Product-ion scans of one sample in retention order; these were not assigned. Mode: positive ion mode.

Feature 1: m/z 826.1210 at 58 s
BEGIN PEAKS
mz[188.071]=25
mz[189.073]=4
mz[205.097]=14
mz[206.100]=3
mz[622.029]=100
mz[623.032]=13
END PEAKS

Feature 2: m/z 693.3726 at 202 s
BEGIN PEAKS
mz[216.097]=79
mz[326.146]=50
mz[330.140]=59
mz[346.211]=67
mz[441.168]=92
mz[458.204]=46
mz[534.282]=47
mz[554.256]=68
mz[571.277]=52
mz[684.377]=100
END PEAKS

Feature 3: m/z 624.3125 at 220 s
BEGIN PEAKS
mz[475.994]=2
mz[477.989]=4
mz[540.006]=10
mz[558.017]=3
mz[622.029]=100
END PEAKS

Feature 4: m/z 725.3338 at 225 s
BEGIN PEAKS
mz[229.112]=4
mz[251.114]=6
mz[269.126]=6
mz[406.209]=4
mz[459.198]=5
mz[578.268]=4
mz[622.021]=4
mz[725.330]=100
END PEAKS

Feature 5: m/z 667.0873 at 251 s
BEGIN PEAKS
mz[104.052]=4
mz[120.081]=3
mz[129.102]=7
mz[173.129]=17
mz[201.125]=9
mz[362.193]=3
mz[540.007]=6
mz[621.911]=4
mz[622.030]=100
mz[623.031]=18
END PEAKS

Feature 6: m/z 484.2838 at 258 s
BEGIN PEAKS
mz[120.083]=7
mz[127.031]=40
mz[128.045]=7
mz[141.047]=8
mz[143.115]=7
mz[185.038]=12
mz[202.063]=91
mz[466.274]=100
mz[467.275]=27
mz[468.279]=7
END PEAKS

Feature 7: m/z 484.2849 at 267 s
BEGIN PEAKS
mz[127.032]=30
mz[128.038]=10
mz[141.048]=13
mz[156.060]=5
mz[185.037]=7
mz[202.064]=76
mz[203.065]=6
mz[466.273]=100
mz[467.277]=30
mz[468.277]=8
END PEAKS

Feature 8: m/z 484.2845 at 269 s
BEGIN PEAKS
mz[127.032]=39
mz[128.038]=15
mz[141.046]=11
mz[156.060]=11
mz[185.038]=8
mz[202.064]=100
mz[203.067]=15
mz[466.271]=79
mz[467.280]=29
mz[468.278]=8
END PEAKS

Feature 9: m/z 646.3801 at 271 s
BEGIN PEAKS
mz[86.096]=36
mz[136.077]=12
mz[185.169]=13
mz[199.180]=71
mz[213.158]=10
mz[227.176]=100
mz[228.181]=10
mz[286.151]=13
mz[340.257]=23
mz[344.185]=12
END PEAKS

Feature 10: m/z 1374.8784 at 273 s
BEGIN PEAKS
mz[443.141]=47
mz[461.152]=33
mz[544.190]=51
mz[562.201]=50
mz[615.227]=100
mz[616.230]=38
mz[633.239]=61
mz[704.275]=100
mz[705.282]=35
mz[775.310]=61
END PEAKS

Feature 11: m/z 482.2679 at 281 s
BEGIN PEAKS
mz[127.031]=20
mz[128.038]=9
mz[141.045]=6
mz[185.038]=6
mz[202.064]=100
mz[203.065]=7
mz[281.210]=5
mz[466.273]=33
mz[467.275]=12
mz[482.268]=33
END PEAKS

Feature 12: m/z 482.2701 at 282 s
BEGIN PEAKS
mz[127.032]=21
mz[128.039]=7
mz[141.048]=8
mz[185.038]=9
mz[202.064]=100
mz[203.066]=10
mz[281.212]=13
mz[356.164]=11
mz[466.275]=30
mz[482.268]=70
END PEAKS

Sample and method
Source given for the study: food metagenome
Mass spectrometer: maXis
Study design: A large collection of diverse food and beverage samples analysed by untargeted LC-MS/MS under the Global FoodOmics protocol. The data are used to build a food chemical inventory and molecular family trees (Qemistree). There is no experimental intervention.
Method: dilution 5x
Material: silversides 12
Project: GFOP - subsets - Qemistree
